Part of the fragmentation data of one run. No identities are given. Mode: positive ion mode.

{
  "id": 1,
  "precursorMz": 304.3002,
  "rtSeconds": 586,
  "peak_mz": [80.9490,87.9744,91.0542,104.0060,154.0067,163.0849,165.0070,165.9291,168.0412,190.0164,212.2397,213.2353,233.9751,251.9989,289.1520,304.3015],
  "i": [17,17,29,15,24,14,10,10,26,11,14,14,13,8,12,100]
}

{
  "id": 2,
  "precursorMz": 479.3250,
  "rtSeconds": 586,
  "peak_mz": [90.9770,98.9846,110.0584,124.9380,133.0873,142.9498,176.0627,195.0164,201.1236,233.0281,235.7632,243.0096,254.0441,267.1649,311.1355,312.1373,313.1427,315.0316,325.9002,343.1285,345.1574,407.1749,414.9034,477.2694,477.5251,479.3254],
  "i": [4,8,4,10,4,3,3,3,4,3,2,4,3,4,13,3,3,3,3,3,4,3,3,3,3,100]
}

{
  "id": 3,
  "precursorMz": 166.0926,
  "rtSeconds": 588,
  "peak_mz": [83.0587,124.0871,125.0737,148.0873],
  "i": [11,100,12,8]
}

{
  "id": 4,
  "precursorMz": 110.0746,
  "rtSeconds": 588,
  "peak_mz": [97.0103,110.0711],
  "i": [7,100]
}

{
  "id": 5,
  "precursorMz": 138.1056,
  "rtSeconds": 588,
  "peak_mz": [92.0496,97.0829,98.0697,120.0820,138.1023],
  "i": [3,6,3,3,100]
}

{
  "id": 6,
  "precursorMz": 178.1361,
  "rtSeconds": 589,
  "peak_mz": [91.0532,93.0424,119.0318,119.0495,121.0639,137.1048,150.1063,162.1062],
  "i": [23,16,17,100,13,17,14,15]
}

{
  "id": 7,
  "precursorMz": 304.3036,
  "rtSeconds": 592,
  "peak_mz": [87.9777,90.9745,91.0548,92.0594,123.1011,132.9633,147.0138,151.0096,155.9610,168.0406,170.0272,171.9937,190.0221,212.2377,215.1302,215.1785,229.0640,240.2750,247.0975,302.1348,302.3022,304.3004],
  "i": [9,9,26,12,14,7,10,9,10,36,9,16,28,39,7,12,9,10,10,7,8,100]
}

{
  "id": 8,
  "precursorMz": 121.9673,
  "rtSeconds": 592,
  "peak_mz": [95.0605,100.9452,103.9535,121.9686],
  "i": [41,24,19,100]
}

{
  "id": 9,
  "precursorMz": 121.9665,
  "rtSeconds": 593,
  "peak_mz": [103.9561,121.9666],
  "i": [11,100]
}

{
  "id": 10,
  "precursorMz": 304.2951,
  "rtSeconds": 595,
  "peak_mz": [82.9448,91.0572,92.0611,97.0980,104.0082,147.0210,148.0069,168.0355,170.0290,172.9897,190.0174,199.0856,212.1197,212.2404,247.0980,258.0098,291.9024,302.1669,302.3087],
  "i": [30,39,40,31,77,21,46,47,47,44,100,31,30,92,29,43,35,20,24]
}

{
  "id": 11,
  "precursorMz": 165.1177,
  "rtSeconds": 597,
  "peak_mz": [83.0599,123.0936,124.0871,125.0728,148.0853,165.1138],
  "i": [12,4,100,10,8,97]
}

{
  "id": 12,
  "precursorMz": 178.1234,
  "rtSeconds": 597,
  "peak_mz": [91.0533,97.0757,119.0505,123.0915,130.0503,136.0849,137.0974,149.0810,178.1241],
  "i": [4,5,12,4,4,3,5,3,100]
}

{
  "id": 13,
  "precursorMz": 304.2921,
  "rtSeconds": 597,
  "peak_mz": [90.9770,91.0580,147.0084,149.0966,155.9649,168.0431,171.0303,190.0248,191.0156,203.0605,212.2407,235.0900,243.0870,245.1079,258.9982],
  "i": [39,100,40,47,71,79,53,39,31,39,68,26,40,42,35]
}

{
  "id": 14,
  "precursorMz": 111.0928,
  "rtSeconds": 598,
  "peak_mz": [83.0660,111.0921],
  "i": [6,100]
}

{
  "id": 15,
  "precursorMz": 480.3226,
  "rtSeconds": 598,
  "peak_mz": [89.0594,90.9740,118.0849,124.9381,170.0267,216.9246,221.1024,250.8680,268.8973,274.1131,276.0258,277.9214,310.9486,311.1371,345.0396,365.0320,365.1678,437.3482,478.3410,480.3237],
  "i": [28,18,20,100,21,20,31,17,31,16,20,21,23,90,30,26,27,17,17,94]
}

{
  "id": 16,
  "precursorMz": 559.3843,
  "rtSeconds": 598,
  "peak_mz": [80.9495,124.0869,126.0637,158.9623,168.0376,190.0213,226.9548,253.8797,258.9595,275.0231,296.9019,298.9732,302.1936,326.9792,344.7501,345.0154,352.8002,353.9940,362.9639,390.9601,427.2500,443.3301,499.1880,515.3100,516.3378,556.4189,556.4772,557.6519],
  "i": [40,97,37,60,51,31,100,37,70,28,28,52,43,31,34,46,34,31,60,43,36,36,30,55,40,42,49,36]
}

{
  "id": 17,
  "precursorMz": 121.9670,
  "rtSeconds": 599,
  "peak_mz": [107.0619,113.9758,121.9671],
  "i": [20,21,100]
}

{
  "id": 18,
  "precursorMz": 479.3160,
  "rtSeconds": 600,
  "peak_mz": [80.9505,98.9877,116.9950,140.9764,172.0006,175.0388,214.0056,226.9540,233.0213,243.2389,284.3015,289.0190,311.1405,317.8853,321.2608,333.8129,344.0866,345.2340,354.1075,359.2231,366.0287,419.2401,431.8661,434.3129,435.3557,465.3723,476.9784,477.8141],
  "i": [32,28,37,37,31,40,41,52,28,27,37,32,100,28,56,27,29,32,27,27,25,29,32,29,28,29,41,28]
}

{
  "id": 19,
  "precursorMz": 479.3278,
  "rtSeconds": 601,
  "peak_mz": [80.9492,98.9857,124.9341,140.9773,158.9619,190.0181,195.9714,238.9275,240.2338,247.0893,253.0470,254.0333,271.1484,295.0334,311.1326,313.1452,335.0487,339.2447,344.2325,348.9753,405.2176,415.0220,421.1843,436.1162,475.8200,479.3246],
  "i": [3,9,4,4,3,4,6,2,3,3,4,3,5,3,11,3,2,2,3,4,4,2,3,4,3,100]
}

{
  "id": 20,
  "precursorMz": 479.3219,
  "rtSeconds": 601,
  "peak_mz": [80.9477,87.9789,98.9830,124.9371,140.9753,142.9535,158.9671,195.9694,207.9903,226.9498,260.9035,266.9864,295.1000,311.1377,313.1502,316.8490,360.2163,361.1573,367.0838,396.9535,400.9888,408.9781,412.9702,413.1468,425.1822,432.9185,463.3481,479.3214],
  "i": [3,3,4,3,4,4,3,4,4,3,3,3,3,15,4,3,3,3,3,3,3,4,3,3,4,3,3,100]
}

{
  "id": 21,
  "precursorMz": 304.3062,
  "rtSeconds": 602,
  "peak_mz": [90.9764,91.0540,123.1019,134.9733,138.9061,152.0015,158.9685,163.1140,164.0061,168.0429,168.1637,169.0364,170.0304,190.0217,190.8771,201.0355,212.2426,213.2368,225.2234,237.9101,247.1191,253.1043,258.0028,264.1411],
  "i": [25,95,53,26,18,18,28,25,33,29,21,30,34,100,30,32,73,32,16,19,27,19,59,21]
}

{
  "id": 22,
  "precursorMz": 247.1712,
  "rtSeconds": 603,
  "peak_mz": [80.9458,124.0453,124.0880,125.0919,148.0863,149.0897,206.1413],
  "i": [5,5,100,12,11,5,5]
}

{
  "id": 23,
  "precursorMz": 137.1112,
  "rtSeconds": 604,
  "peak_mz": [93.0444,109.0770,111.0911,119.0621,121.0841],
  "i": [39,100,28,26,33]
}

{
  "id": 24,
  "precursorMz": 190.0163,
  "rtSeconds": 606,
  "peak_mz": [87.9772,104.0093,105.0019,106.8985,124.0667,145.1060,147.0198,147.0518,148.0104,149.0910,149.9315,150.1068,165.9446,172.0823,173.0848],
  "i": [60,100,10,6,4,5,8,14,6,4,6,4,5,10,6]
}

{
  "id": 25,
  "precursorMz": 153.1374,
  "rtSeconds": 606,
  "peak_mz": [86.0627,108.0542,111.0938,112.0869,153.1381],
  "i": [8,4,16,5,100]
}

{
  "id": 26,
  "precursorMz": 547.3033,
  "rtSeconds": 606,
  "peak_mz": [111.0568,129.0413,133.1036,176.0669,189.9310,190.0225,192.0726,195.9763,202.9005,212.0547,235.0026,240.9128,310.0253,311.1389,334.9821,360.1691,410.7843,411.0074,417.0271,418.9981,431.0131,460.9838,477.0332,479.3273,480.3290,481.3279,545.3708,545.5027],
  "i": [9,11,11,8,11,8,8,9,9,13,7,9,10,8,9,10,11,9,7,7,10,8,10,100,26,14,13,14]
}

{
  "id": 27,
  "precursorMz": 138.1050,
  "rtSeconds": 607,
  "peak_mz": [78.0313,81.0454,121.0769,123.0682,138.1033],
  "i": [13,5,5,7,100]
}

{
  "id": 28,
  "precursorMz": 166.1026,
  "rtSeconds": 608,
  "peak_mz": [83.0627,107.0628,124.0872,125.0875],
  "i": [8,5,100,15]
}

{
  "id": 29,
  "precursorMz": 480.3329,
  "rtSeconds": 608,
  "peak_mz": [99.9879,120.9869,124.9344,151.0031,169.0456,184.8952,186.9039,222.0537,229.0335,232.0776,242.8448,244.1018,311.0118,311.1380,311.2972,312.1342,321.0745,343.1907,345.1489,366.2057,369.0578,411.0546,419.2488,428.7449,441.0061,477.3409,478.7756,480.3306],
  "i": [17,17,37,16,13,17,17,14,13,12,13,12,13,28,22,21,13,12,15,16,11,11,11,17,12,12,16,100]
}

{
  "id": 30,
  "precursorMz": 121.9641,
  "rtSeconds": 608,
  "peak_mz": [82.0620,108.0664,108.9460,121.9663],
  "i": [4,4,3,100]
}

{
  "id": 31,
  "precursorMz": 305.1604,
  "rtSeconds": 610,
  "peak_mz": [91.0550,122.0834,140.0679,147.0094,155.9643,168.0428,170.0253,190.0183,191.0242,212.2388,223.0893,303.1309,305.1560],
  "i": [26,6,5,4,12,10,8,20,4,21,8,4,100]
}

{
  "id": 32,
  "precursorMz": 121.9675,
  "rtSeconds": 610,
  "peak_mz": [121.0781,121.9659,122.0725,122.0989],
  "i": [14,100,33,20]
}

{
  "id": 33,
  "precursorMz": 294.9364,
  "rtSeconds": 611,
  "peak_mz": [90.9768,92.9812,148.0870,158.9644,190.0204,226.9509,227.0476,227.9562,235.2429,254.1363,293.2045,293.2698],
  "i": [100,9,7,52,5,38,6,9,7,14,12,7]
}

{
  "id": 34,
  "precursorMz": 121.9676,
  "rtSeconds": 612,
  "peak_mz": [105.0183,121.9661],
  "i": [6,100]
}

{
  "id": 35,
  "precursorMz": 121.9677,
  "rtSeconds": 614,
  "peak_mz": [82.0643,100.9509,121.9656],
  "i": [7,7,100]
}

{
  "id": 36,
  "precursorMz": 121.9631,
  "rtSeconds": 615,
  "peak_mz": [121.0831,121.9686,122.0669,122.0948],
  "i": [6,100,16,32]
}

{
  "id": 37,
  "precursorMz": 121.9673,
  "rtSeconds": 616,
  "peak_mz": [103.9566,121.9661],
  "i": [5,100]
}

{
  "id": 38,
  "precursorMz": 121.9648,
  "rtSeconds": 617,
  "peak_mz": [90.9379,121.9669],
  "i": [5,100]
}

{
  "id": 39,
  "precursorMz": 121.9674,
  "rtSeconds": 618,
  "peak_mz": [82.0641,93.0585,121.9674],
  "i": [4,5,100]
}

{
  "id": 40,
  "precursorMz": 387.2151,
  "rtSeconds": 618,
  "peak_mz": [80.9487,82.9458,90.9737,95.0156,162.1006,168.0819,181.0019,181.0920,216.9128,217.0406,232.9794,250.8875,285.1581,321.1834,339.3399,341.1818,343.1602,372.2207,384.6854,385.2570,385.2987],
  "i": [24,18,20,21,54,23,19,25,27,30,26,21,24,23,22,28,16,19,28,100,40]
}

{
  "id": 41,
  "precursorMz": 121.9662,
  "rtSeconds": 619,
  "peak_mz": [81.9534,103.9538,121.9669],
  "i": [4,6,100]
}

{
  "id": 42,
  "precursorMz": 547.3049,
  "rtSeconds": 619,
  "peak_mz": [124.9397,158.9664,212.0337,243.9470,251.0384,308.3094,326.8735,376.9379,400.9946,455.2141,479.3243,480.3234,481.3297,545.2139,545.3899],
  "i": [4,9,5,6,4,8,4,4,6,5,100,17,4,5,10]
}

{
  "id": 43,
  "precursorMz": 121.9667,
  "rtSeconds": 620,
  "peak_mz": [80.9414,121.9658],
  "i": [4,100]
}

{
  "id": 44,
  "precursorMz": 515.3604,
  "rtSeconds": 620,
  "peak_mz": [107.9643,124.9359,148.0129,163.0023,168.0377,235.0778,244.9853,276.0496,306.0111,312.9813,332.9543,349.0874,349.2007,389.0390,413.0168,416.2408,442.3387,445.0212,450.1557,450.9653,513.2364,513.3884,515.3542],
  "i": [5,8,9,6,5,6,7,8,6,11,6,5,8,6,5,5,8,7,5,5,6,15,100]
}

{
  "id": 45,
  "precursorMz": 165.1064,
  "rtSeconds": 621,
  "peak_mz": [123.0934,124.0863,125.0727,138.1067,148.0882],
  "i": [7,100,6,5,15]
}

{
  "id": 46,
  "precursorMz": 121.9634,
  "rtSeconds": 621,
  "peak_mz": [79.0558,80.9370,104.9587,107.0476,109.9421,121.9653],
  "i": [7,4,5,6,5,100]
}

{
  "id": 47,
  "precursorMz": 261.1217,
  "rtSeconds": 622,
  "peak_mz": [90.9775,108.9996,133.9822,173.1343,215.0607],
  "i": [100,30,41,24,21]
}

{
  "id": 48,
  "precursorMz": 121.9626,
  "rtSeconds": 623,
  "peak_mz": [80.9404],
  "i": [100]
}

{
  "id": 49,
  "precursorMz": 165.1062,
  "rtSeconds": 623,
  "peak_mz": [83.0612,108.0104,108.0458,123.0848,124.0084,124.0870,125.0820,134.0980,145.9494],
  "i": [18,5,4,8,5,100,7,4,4]
}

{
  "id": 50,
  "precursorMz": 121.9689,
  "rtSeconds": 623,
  "peak_mz": [83.0627,95.0623,121.9681],
  "i": [6,9,100]
}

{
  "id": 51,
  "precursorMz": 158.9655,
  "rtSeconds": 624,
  "peak_mz": [90.9771,117.1024,158.9692],
  "i": [100,7,10]
}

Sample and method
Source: Homo sapiens
MS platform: maXis impact HD
Preparation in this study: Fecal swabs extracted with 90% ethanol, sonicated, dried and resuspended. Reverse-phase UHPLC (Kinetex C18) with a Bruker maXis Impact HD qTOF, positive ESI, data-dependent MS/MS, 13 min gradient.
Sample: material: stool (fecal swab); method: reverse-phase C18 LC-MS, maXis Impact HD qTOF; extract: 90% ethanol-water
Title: American Gut Phase 1 - Metabolomics
Tags: human, stool, fecal, metabolome
